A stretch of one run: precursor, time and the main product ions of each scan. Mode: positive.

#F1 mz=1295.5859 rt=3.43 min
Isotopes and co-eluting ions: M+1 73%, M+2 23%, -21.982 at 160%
659.2883 100

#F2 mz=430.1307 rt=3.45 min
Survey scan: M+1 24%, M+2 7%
97.0112 100
430.1308 6

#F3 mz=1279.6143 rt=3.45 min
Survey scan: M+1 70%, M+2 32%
643.3142 76
661.3251 100
1279.6188 3

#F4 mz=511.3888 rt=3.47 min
86.0970 20
125.0000 5
163.0156 6
184.0736 100
185.0772 24
452.3165 4
511.3896 33

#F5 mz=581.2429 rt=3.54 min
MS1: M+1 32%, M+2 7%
57.0706 23
83.0498 12
147.1172 16
215.1412 8
239.0472 13
295.1106 5
337.0240 65
393.0866 42
413.0565 6
469.1189 32
525.1812 100
581.2437 90

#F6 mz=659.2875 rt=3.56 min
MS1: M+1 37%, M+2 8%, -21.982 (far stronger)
82.0114 1
89.0601 1
184.0732 1
391.1649 1
659.2880 100

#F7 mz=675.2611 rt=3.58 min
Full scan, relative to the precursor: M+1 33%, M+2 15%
60.9229 34
61.9939 16
79.1044 16
81.9005 15
184.0730 100
235.8694 18
479.8520 17
675.2620 57

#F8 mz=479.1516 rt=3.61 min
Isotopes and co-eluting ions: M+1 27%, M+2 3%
97.0112 100
479.1508 7

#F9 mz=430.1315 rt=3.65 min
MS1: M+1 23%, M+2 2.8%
97.0112 100
430.1320 6

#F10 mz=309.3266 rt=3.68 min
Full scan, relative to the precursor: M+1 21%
95.0859 1
109.1014 1
217.2400 1
286.0124 1
309.3272 100

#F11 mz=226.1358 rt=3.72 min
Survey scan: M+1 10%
86.0969 1
151.0880 1
184.0736 4
208.1245 1
226.1359 100

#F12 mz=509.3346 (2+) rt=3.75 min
120.9663 10
184.0737 11
195.0033 7
215.4414 10
223.0520 13
346.3333 22
386.3255 3
422.8068 4
448.2854 17
453.1204 6
466.2925 100
509.3421 11

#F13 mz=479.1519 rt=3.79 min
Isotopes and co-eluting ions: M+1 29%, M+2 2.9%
97.0112 100
479.1524 8

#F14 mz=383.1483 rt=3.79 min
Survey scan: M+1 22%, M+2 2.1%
81.0704 1
109.1013 1
210.0903 1
343.1356 29
363.1418 15
383.1481 100

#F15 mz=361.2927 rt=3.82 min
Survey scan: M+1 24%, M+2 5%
63.0422 1
81.0528 1
99.0632 5
109.1014 1
287.2559 6
361.2924 100

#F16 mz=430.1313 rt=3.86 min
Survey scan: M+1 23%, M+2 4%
97.0112 100
430.1315 6

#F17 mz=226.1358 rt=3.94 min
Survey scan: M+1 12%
151.0882 1
184.0735 1
208.1245 1
226.1358 100

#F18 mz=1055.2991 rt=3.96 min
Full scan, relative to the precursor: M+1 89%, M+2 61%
73.0475 48
91.0579 41
104.1073 5
149.0451 35
150.0449 5
167.0557 50
168.0554 7
221.0838 25
222.0843 7
225.0431 52
226.0429 11
227.0228 5
239.0953 73
240.0963 20
281.0512 14
282.0510 4
285.0102 32
286.0104 13
299.0621 100
300.0621 34
341.0180 6
344.9760 17
345.9741 6
355.0701 73
356.0711 35
359.0283 57
360.0286 25
373.0803 5
400.9879 4
415.0379 17
416.0354 10
418.9948 9
419.9964 5
429.0874 10
430.0868 9
703.8768 6

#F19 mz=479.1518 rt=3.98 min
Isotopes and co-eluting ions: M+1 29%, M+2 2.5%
97.0112 100
479.1517 8

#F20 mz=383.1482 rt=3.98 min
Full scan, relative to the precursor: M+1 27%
67.0548 1
81.0704 1
109.1017 2
210.0902 1
343.1356 30
363.1418 14
383.1482 100

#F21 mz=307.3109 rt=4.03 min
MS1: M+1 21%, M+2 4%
215.3374 1
307.3109 100

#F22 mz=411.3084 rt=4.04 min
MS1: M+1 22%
81.0528 2
99.0633 3
216.0930 1
216.1198 1
337.2713 13
393.2982 1
411.3083 100

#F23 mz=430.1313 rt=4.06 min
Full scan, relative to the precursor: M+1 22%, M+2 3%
97.0112 100
430.1316 6

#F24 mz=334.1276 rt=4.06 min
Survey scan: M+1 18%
274.1085 3
294.1151 100
314.1213 70
334.1264 33

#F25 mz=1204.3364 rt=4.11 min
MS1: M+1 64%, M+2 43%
91.0579 36
149.0448 32
167.0555 62
168.0564 7
221.0837 28
222.0856 8
225.0431 62
226.0434 12
227.0413 9
239.0953 86
239.1212 7
240.0963 20
241.0944 10
281.0518 12
285.0095 35
286.0111 8
287.0063 9
299.0620 100
300.0631 28
301.0603 17
341.0200 8
344.9775 16
355.0701 49
356.0729 24
357.0694 18
358.9829 7
359.0288 74
360.0318 27
361.0262 21
415.0369 14
417.0335 7
418.9959 8
419.9958 7
429.0882 17
431.0879 7
704.8604 10

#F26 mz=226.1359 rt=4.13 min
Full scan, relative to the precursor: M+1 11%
151.0882 1
180.1749 1
184.0733 1
208.1242 1
215.1480 1
215.1744 1
226.1358 100

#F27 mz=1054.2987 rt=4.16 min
73.0475 41
89.0601 3
91.0579 34
149.0450 24
167.0556 46
215.9675 9
215.9940 7
221.0850 26
225.0431 45
227.0224 6
239.0952 68
281.0512 14
285.0103 31
295.1039 4
299.0619 100
341.0189 8
342.9975 3
344.9763 18
355.0702 87
359.0287 65
373.0806 4
400.9857 4
415.0379 18
418.9932 11
429.0890 14

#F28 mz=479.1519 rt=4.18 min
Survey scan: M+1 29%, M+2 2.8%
97.0112 100
479.1515 8

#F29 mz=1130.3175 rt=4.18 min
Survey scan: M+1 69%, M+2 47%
91.0580 55
149.0449 31
167.0558 55
216.1587 11
216.1861 12
221.0847 29
222.0855 6
225.0432 61
226.0431 16
227.0212 8
227.0429 6
239.0953 93
240.0962 21
241.0929 14
281.0519 10
285.0101 33
286.0105 11
287.0089 7
299.0620 100
300.0622 34
301.0596 27
341.0196 8
344.9756 13
345.9764 6
355.0700 63
356.0708 32
357.0675 23
359.0292 74
360.0299 33
361.0266 24
415.0385 12
416.0360 7
418.9961 10
429.0901 18
430.0901 8
431.0877 10

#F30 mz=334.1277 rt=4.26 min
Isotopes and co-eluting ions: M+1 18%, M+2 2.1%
274.1088 4
294.1150 100
314.1212 74
334.1274 37

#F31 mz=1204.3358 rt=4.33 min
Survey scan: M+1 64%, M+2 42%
91.0579 32
149.0455 33
167.0556 60
168.0550 8
169.0522 5
221.0843 29
225.0429 62
226.0434 10
227.0212 5
239.0951 78
240.0957 19
241.0926 14
281.0513 13
285.0101 37
286.0110 9
295.1023 6
299.0619 100
300.0629 25
301.0587 21
341.0185 8
344.9775 14
345.9783 6
355.0700 51
356.0709 20
357.0673 15
359.0292 67
360.0279 24
361.0269 22
415.0374 15
417.0353 6
418.9954 6
419.9960 8
429.0898 16
430.0916 9
431.0846 5
705.4365 10

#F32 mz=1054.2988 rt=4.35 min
73.0475 41
91.0580 35
149.0449 23
167.0556 42
221.0845 21
225.0430 40
227.0222 4
239.0952 70
268.9792 4
281.0520 14
285.0099 31
295.1032 6
299.0619 100
341.0185 9
344.9780 17
355.0702 85
359.0291 60
373.0805 6
415.0366 22
418.9960 11
429.0885 15

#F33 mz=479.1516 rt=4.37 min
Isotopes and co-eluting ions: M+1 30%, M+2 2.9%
97.0111 100
479.1519 7

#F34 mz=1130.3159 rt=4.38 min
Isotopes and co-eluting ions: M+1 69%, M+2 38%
91.0580 55
149.0449 34
167.0558 63
168.0555 9
221.0842 30
222.0853 8
225.0432 62
226.0434 14
227.0404 6
239.0952 98
240.0957 20
241.0925 15
268.9777 6
281.0511 14
285.0098 36
286.0099 12
287.0069 9
295.1016 8
299.0622 100
300.0624 35
301.0599 25
341.0188 12
344.9751 14
346.9721 6
355.0705 70
356.0708 28
357.0692 28
359.0291 78
360.0300 33
361.0262 28
415.0370 14
416.0360 6
418.9946 12
429.0917 17
430.0902 7
431.0864 9

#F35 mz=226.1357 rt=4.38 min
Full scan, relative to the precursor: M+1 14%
151.0883 1
184.0734 2
208.1246 1
218.7964 1
226.1357 100

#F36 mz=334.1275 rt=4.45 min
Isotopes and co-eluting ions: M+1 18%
274.1096 3
294.1150 100
314.1212 76
334.1274 36

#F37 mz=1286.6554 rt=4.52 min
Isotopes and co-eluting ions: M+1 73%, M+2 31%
104.1075 43
184.0736 100
506.3614 9
524.3718 42

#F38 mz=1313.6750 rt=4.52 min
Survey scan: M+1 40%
184.0735 100
185.0772 6
550.3870 5

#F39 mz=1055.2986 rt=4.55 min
73.0475 46
91.0579 43
104.1074 4
149.0448 25
167.0556 50
168.0555 6
221.0845 24
222.0863 5
225.0194 3
225.0433 43
226.0432 12
227.0212 5
239.0951 70
240.0959 21
281.0512 15
282.0535 4
285.0098 36
286.0099 8
299.0620 100
300.0626 36
301.6805 5
341.0160 6
344.9766 16
345.9750 7
355.0702 69
356.0708 33
359.0288 56
360.0294 25
373.0779 4
400.9827 4
415.0378 13
416.0384 10
418.9944 8
419.9966 4
429.0870 11
430.0889 7

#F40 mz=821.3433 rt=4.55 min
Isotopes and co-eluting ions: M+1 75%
59.0611 100
184.0735 16

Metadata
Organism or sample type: Danio rerio
MS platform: Thermo Q Exactive HF-X Orbitrap
Run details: material: muscle; time: 4 weeks; method: reversed phase C18, positive/negative switching, lipidomics; genotype: tango2 mutant; chromatography: Reversed phase; ACQUITY UPLC BEH C18 (100 x 2.1mm,1.7um)
Study: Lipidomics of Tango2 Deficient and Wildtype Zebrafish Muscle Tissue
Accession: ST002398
